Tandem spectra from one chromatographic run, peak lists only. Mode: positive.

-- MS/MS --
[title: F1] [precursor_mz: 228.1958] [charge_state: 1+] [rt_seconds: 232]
peak	mz	relative abundance
1	95.0857	1000
2	109.1012	719
3	83.0858	428
4	81.0703	359
5	67.0548	344
6	97.1013	194
7	69.0704	188
8	212.0648	187
9	175.1480	181
10	55.0548	152
11	119.0854	131
12	133.1012	122
13	93.0702	97
14	57.0704	67
15	123.1163	66
16	96.0893	64
17	151.1478	61
18	85.0653	41
19	91.0548	40
20	111.0804	39
21	107.0861	36
22	147.1168	36
23	97.0648	34
24	71.0496	32
25	105.0700	29
26	193.1589	29
27	57.0342	27
28	163.9405	25
29	176.1516	25
30	137.0957	23
31	79.0547	21
32	99.0807	21
33	189.8694	17
34	129.0885	16
35	97.0288	15

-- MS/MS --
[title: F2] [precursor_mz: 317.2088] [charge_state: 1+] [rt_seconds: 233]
peak	mz	relative abundance
1	317.2080	1000
2	217.1195	167
3	60.0450	76
4	211.0072	45
5	77.0173	44
6	213.0807	38
7	223.7525	37

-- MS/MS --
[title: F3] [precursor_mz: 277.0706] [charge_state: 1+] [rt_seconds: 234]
peak	mz	relative abundance
1	262.0468	1000
2	277.0701	628
3	216.0410	345
4	247.0230	255
5	219.0288	154
6	244.0361	86
7	233.0441	76
8	229.0133	52
9	81.0703	51
10	69.0704	43
11	188.0469	41
12	93.0702	40
13	213.9236	37
14	263.0502	37
15	121.1007	37
16	133.1012	34
17	107.0858	33
18	253.8815	33
19	135.1163	33
20	95.0860	32
21	83.0859	31
22	159.0439	29
23	79.0546	28
24	67.0547	27
25	137.0959	26
26	109.1015	24
27	259.1140	24
28	111.0805	22

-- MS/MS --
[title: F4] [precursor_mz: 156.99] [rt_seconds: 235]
peak	mz	relative abundance
1	115.9641	1000
2	102.0916	827
3	125.0025	819
4	106.9921	548
5	74.9380	290
6	97.0079	268
7	133.9745	224
8	57.0705	198
9	92.9484	104
10	78.9974	83
11	126.9554	69
12	53.9397	43
13	113.9637	41
14	133.9501	39
15	110.0716	39
16	72.9376	37
17	114.9656	29
18	144.9658	26
19	116.1072	23
20	90.9481	18
21	130.0079	18
22	116.9719	17
23	132.9762	15
24	131.9742	15
25	148.0184	15
26	151.9608	14
27	73.9380	14
28	116.9619	14
29	88.9527	13
30	69.0705	10

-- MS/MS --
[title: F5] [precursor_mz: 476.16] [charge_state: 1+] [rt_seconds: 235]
peak	mz	relative abundance
1	476.1601	1000
2	63.8394	288
3	184.4959	19
4	87.8888	18
5	59.1223	16

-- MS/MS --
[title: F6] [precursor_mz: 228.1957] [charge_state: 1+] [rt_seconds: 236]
peak	mz	relative abundance
1	95.0858	1000
2	109.1013	649
3	83.0859	412
4	81.0703	406
5	67.0547	329
6	175.1477	223
7	69.0703	214
8	97.1014	208
9	55.0549	199
10	64.0883	146
11	119.0855	128
12	133.1009	121
13	123.1169	94
14	93.0703	92
15	212.0651	79
16	97.0650	72
17	107.0855	68
18	210.1851	61
19	111.0806	60
20	105.0700	59
21	85.0651	57
22	147.1166	57
23	96.0892	52
24	137.0959	49
25	151.1486	40
26	91.0542	40
27	79.0549	35
28	121.1012	27
29	57.0704	26
30	149.1323	25
31	193.1572	22
32	110.1048	22
33	135.1166	21
34	99.0806	20
35	71.0496	18
36	111.1170	17

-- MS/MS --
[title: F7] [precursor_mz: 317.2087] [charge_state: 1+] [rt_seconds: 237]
peak	mz	relative abundance
1	317.2086	1000
2	199.1323	81
3	84.9602	69
4	61.0803	58
5	70.8833	54
6	219.1724	53
7	105.0678	48

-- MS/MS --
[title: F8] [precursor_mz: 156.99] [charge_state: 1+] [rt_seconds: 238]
peak	mz	relative abundance
1	115.9641	1000
2	125.0025	790
3	106.9921	520
4	74.9380	279
5	97.0079	229
6	133.9745	228
7	92.9483	104
8	102.0915	89
9	78.9975	86
10	126.9554	70
11	110.0714	49
12	113.9638	42
13	53.9398	41
14	72.9375	40
15	114.9656	31
16	133.9502	31
17	73.9379	24
18	144.9658	22
19	116.9716	18
20	90.9480	17
21	57.0705	16
22	116.9617	16
23	131.9739	15
24	151.9603	15
25	132.9757	13
26	112.9761	12
27	88.9528	12
28	148.0181	11

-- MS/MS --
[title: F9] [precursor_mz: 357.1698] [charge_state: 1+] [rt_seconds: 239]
peak	mz	relative abundance
1	175.0750	1000
2	311.1281	255
3	313.1425	242
4	151.0748	177
5	160.0516	146
6	326.1516	126
7	298.1191	116
8	176.0801	96
9	177.0908	92
10	276.1125	48
11	169.0645	43
12	283.0960	39
13	307.1317	38
14	293.1181	37
15	292.1100	32
16	95.0858	31
17	324.1361	29
18	163.0755	29
19	137.0592	29
20	279.1005	28
21	325.1422	28
22	250.0980	27
23	165.0914	27
24	120.1232	27
25	309.1115	26
26	339.1578	26
27	235.0755	25
28	279.1364	25
29	295.0932	23
30	201.0901	23
31	91.0245	23
32	312.1321	22
33	216.1563	21
34	296.1044	21
35	55.0767	21
36	92.0371	21

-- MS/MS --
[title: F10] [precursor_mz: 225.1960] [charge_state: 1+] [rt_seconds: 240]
peak	mz	relative abundance
1	225.1957	1000
2	100.1123	785
3	143.1176	196
4	83.0858	147
5	61.0403	101
6	101.1155	41
7	55.0548	25
8	156.9745	20
9	220.9053	18
10	192.9106	11
11	210.9218	10

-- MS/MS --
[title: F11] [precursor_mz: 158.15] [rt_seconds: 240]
peak	mz	relative abundance
1	125.0025	1000
2	128.9507	696
3	106.9921	690
4	55.9350	571
5	135.9452	351
6	97.0078	310
7	146.9611	277
8	158.1537	275
9	117.9595	240
10	153.9556	161
11	90.9480	128
12	78.9974	120
13	102.0915	113
14	107.9505	100
15	88.9687	98
16	114.9716	92
17	72.9376	83
18	125.9609	82
19	76.9334	68
20	135.9695	53
21	73.9454	44
22	89.9402	35
23	117.9350	35
24	57.0706	31
25	70.9583	28
26	105.9350	28
27	115.9640	26
28	113.9637	25
29	94.9436	22
30	148.0185	18
31	108.9581	17
32	116.9604	15
33	130.0079	13
34	71.9298	12
35	74.9381	11
36	116.9679	11

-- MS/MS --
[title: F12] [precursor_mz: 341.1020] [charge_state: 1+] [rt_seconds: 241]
peak	mz	relative abundance
1	341.1018	1000
2	326.0775	271
3	271.0950	112
4	114.0913	30
5	281.0828	22
6	121.1008	17

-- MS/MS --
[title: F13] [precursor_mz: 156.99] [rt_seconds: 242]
peak	mz	relative abundance
1	115.9641	1000
2	125.0025	827
3	106.9921	568
4	74.9380	276
5	97.0079	247
6	133.9745	242
7	92.9484	112
8	78.9974	93
9	126.9555	60
10	53.9397	46
11	72.9376	41
12	113.9638	40
13	133.9503	38
14	110.0715	37
15	102.0915	36
16	114.9665	30
17	64.0197	25
18	73.9380	24
19	144.9653	22
20	116.9717	20
21	90.9479	19
22	148.0177	18
23	151.9601	16
24	88.9526	12
25	105.9553	12
26	132.9767	11
27	156.9904	11
28	116.9616	10
29	142.0779	10

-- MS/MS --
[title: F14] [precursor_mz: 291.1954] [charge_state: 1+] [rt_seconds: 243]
peak	mz	relative abundance
1	135.0802	1000
2	119.0856	570
3	81.0703	525
4	147.0802	459
5	145.1010	401
6	109.0649	398
7	107.0856	389
8	79.0546	355
9	131.0854	344
10	93.0701	341
11	105.0702	314
12	67.0548	309
13	57.0342	286
14	83.0859	286
15	161.0957	281
16	117.0699	270
17	97.1014	269
18	55.0549	255
19	91.0547	226
20	273.1857	214
21	95.0858	210
22	143.0855	208
23	291.1951	199
24	121.0648	198
25	121.1012	193
26	149.0958	192
27	157.1009	183
28	249.1478	182
29	125.0958	173
30	151.0747	173
31	55.0185	158
32	217.1585	157
33	171.1168	145
34	69.0705	143
35	133.1007	142
36	159.1167	128

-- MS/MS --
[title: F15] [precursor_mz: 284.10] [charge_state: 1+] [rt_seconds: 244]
peak	mz	relative abundance
1	284.0995	1000
2	268.0726	556
3	269.0761	191
4	239.0694	67
5	267.0639	18
6	240.0743	14
7	270.0777	12

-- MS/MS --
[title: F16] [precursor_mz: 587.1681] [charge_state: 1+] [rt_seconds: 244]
peak	mz	relative abundance
1	305.0781	1000
2	306.0826	102
3	243.8823	13
4	438.8539	13
5	299.8239	13
6	245.9733	12
7	521.5787	12
8	266.0272	11
9	290.0539	11
10	83.0191	10

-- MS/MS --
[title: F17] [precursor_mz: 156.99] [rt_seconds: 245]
peak	mz	relative abundance
1	115.9642	1000
2	125.0026	728
3	106.9922	473
4	74.9381	297
5	133.9746	226
6	97.0079	219
7	92.9485	88
8	78.9975	80
9	126.9554	52
10	53.9398	40
11	110.0716	37
12	113.9638	37
13	72.9377	36
14	114.9664	36
15	102.0916	30
16	133.9503	27
17	144.9662	20
18	116.9731	18
19	73.9381	15
20	132.9757	15
21	130.0079	14
22	148.0184	14
23	151.9604	13
24	142.0776	13
25	131.9741	12
26	90.9481	12
27	116.9620	12

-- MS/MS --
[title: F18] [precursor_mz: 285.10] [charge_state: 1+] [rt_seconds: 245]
peak	mz	relative abundance
1	285.1020	1000
2	269.0762	860
3	270.0784	197
4	240.0731	117
5	268.0709	83
6	233.8998	47
7	175.0756	34
8	238.8793	19

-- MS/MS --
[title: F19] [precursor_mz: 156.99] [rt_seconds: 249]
peak	mz	relative abundance
1	115.9641	1000
2	125.0025	727
3	106.9921	452
4	74.9380	279
5	133.9744	229
6	97.0078	227
7	92.9484	97
8	78.9974	69
9	126.9553	60
10	110.0714	43
11	53.9397	38
12	113.9639	38
13	114.9663	37
14	72.9376	34
15	144.9655	23
16	133.9504	23
17	102.0916	22
18	151.9604	19
19	116.9716	18
20	156.9903	16
21	73.9381	15
22	132.9758	15
23	116.9615	13
24	90.9481	12
25	130.0076	11
26	148.0180	11

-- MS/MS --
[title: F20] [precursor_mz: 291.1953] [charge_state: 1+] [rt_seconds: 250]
peak	mz	relative abundance
1	147.0802	1000
2	119.0855	885
3	81.0702	841
4	64.0369	545
5	107.0858	531
6	145.1005	519
7	67.0549	511
8	93.0704	498
9	131.0857	465
10	97.1014	455
11	79.0547	423
12	273.1842	386
13	125.0958	381
14	55.0548	378
15	135.0801	375
16	91.0544	370
17	151.0750	323
18	83.0858	304
19	64.0407	303
20	291.1949	301
21	105.0700	294
22	121.1012	275
23	161.0954	272
24	207.1373	257
25	109.1011	256
26	95.0858	252
27	149.0961	251
28	117.0699	233
29	109.0652	228
30	107.0493	219
31	133.1010	218
32	157.1007	141
33	55.0185	140
34	121.0645	132
35	249.1479	112
36	163.1111	108

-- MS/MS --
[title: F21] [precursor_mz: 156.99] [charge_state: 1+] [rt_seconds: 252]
peak	mz	relative abundance
1	115.9641	1000
2	125.0025	683
3	106.9921	454
4	74.9380	302
5	133.9745	237
6	97.0079	192
7	92.9484	98
8	78.9974	75
9	126.9553	47
10	53.9397	40
11	72.9376	40
12	110.0714	38
13	113.9638	36
14	114.9655	29
15	133.9504	23
16	102.0915	19
17	144.9660	19
18	116.9717	17
19	73.9381	16
20	148.0184	14
21	131.9740	12
22	156.9901	12
23	151.9601	12
24	116.9616	11
25	60.9871	10
26	130.0079	10
27	112.9762	10

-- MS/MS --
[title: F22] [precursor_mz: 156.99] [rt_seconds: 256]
peak	mz	relative abundance
1	115.9641	1000
2	125.0025	649
3	106.9921	449
4	74.9380	304
5	133.9745	232
6	97.0079	191
7	92.9484	98
8	78.9974	70
9	126.9555	45
10	53.9398	40
11	72.9376	39
12	110.0713	37
13	113.9639	31
14	114.9656	30
15	133.9503	23
16	144.9659	22
17	116.9730	20
18	156.9905	16
19	102.0913	15
20	151.9601	13
21	116.9615	13
22	73.9381	13
23	131.9742	12
24	90.9480	11

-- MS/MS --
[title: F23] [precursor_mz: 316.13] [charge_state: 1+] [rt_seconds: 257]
peak	mz	relative abundance
1	181.0493	1000
2	161.0595	165
3	182.0527	141
4	162.0628	31
5	316.1256	24
6	133.0649	13

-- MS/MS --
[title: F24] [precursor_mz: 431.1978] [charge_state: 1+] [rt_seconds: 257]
peak	mz	relative abundance
1	220.0867	1000
2	431.1975	895
3	313.1444	540
4	237.1134	215
5	195.0916	101
6	221.0904	91
7	314.1476	73
8	119.0604	23
9	238.1147	14

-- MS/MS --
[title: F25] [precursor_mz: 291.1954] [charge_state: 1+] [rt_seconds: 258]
peak	mz	relative abundance
1	135.0802	1000
2	81.0704	604
3	109.0649	519
4	119.0855	513
5	79.0547	434
6	93.0702	366
7	145.1008	305
8	107.0858	302
9	235.0043	299
10	147.0802	292
11	105.0701	284
12	117.0700	277
13	67.0548	271
14	91.0545	266
15	95.0858	258
16	131.0855	238
17	253.0159	219
18	291.1936	216
19	121.1012	204
20	121.0650	198
21	95.0496	198
22	55.0548	194
23	161.0961	185
24	249.1485	175
25	83.0862	169
26	57.0341	169
27	149.0952	150
28	109.1014	102
29	107.0493	99
30	163.1113	98
31	55.0184	85
32	97.1016	84
33	233.1531	82
34	135.1167	76
35	136.0841	73
36	157.1002	71

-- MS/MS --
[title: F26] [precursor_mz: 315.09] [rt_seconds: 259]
peak	mz	relative abundance
1	181.0493	1000
2	315.0863	782
3	300.0623	306
4	161.0594	148
5	182.0529	50
6	301.0660	23

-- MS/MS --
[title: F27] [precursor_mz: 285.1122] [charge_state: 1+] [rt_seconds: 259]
peak	mz	relative abundance
1	181.0493	1000
2	285.1117	224
3	131.0491	109
4	240.2318	90
5	182.0528	59
6	195.0802	56
7	225.0909	40
8	227.1065	35
9	253.0853	21
10	167.0852	17
11	223.0753	15
12	137.0597	14
13	255.1019	13
14	243.1014	12

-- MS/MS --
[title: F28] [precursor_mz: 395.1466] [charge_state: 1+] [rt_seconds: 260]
peak	mz	relative abundance
1	98.0967	1000
2	311.1171	561
3	182.1539	172
4	312.1187	42
5	99.0997	20
6	96.0807	19
7	81.0703	13
8	57.0705	13
9	183.1570	11

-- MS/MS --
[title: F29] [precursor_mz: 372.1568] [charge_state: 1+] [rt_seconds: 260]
peak	mz	relative abundance
1	296.1037	1000
2	284.1040	819
3	281.0810	579
4	135.0439	461
5	295.0968	454
6	342.1449	453
7	354.1450	442
8	266.0932	427
9	265.0868	328
10	137.0599	302
11	253.0863	248
12	278.0932	246
13	279.1011	226
14	251.0703	196
15	160.0514	186
16	277.0848	146
17	353.1388	144
18	264.0774	139
19	283.0962	135
20	310.1173	126
21	269.0796	118
22	297.1081	114
23	285.1079	69
24	238.0989	68
25	267.0999	67
26	248.0832	65
27	307.0962	65
28	223.0754	63
29	236.0825	56
30	261.0926	55
31	296.1368	54
32	249.0915	51
33	322.1199	51
34	263.0697	51
35	148.0517	50
36	281.1128	48

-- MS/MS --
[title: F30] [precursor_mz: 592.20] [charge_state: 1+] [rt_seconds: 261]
peak	mz	relative abundance
1	307.0940	1000
2	308.0966	285
3	590.4774	13
4	523.2574	13
5	113.9475	12
6	137.8575	12
7	120.1274	10
8	157.1091	10

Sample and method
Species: Euphorbiaceae
MS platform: Q-Exactive Plus
Study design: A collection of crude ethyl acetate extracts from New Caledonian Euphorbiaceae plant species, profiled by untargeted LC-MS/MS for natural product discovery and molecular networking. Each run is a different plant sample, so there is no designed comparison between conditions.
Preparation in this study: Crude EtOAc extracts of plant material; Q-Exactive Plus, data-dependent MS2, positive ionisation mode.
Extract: ethyl acetate
Method: Q-Exactive Plus, ddMS2, positive mode
Setting: New Caledonia
Material: plant crude extract
Study: New Caledonian Euphorbiaceae part1
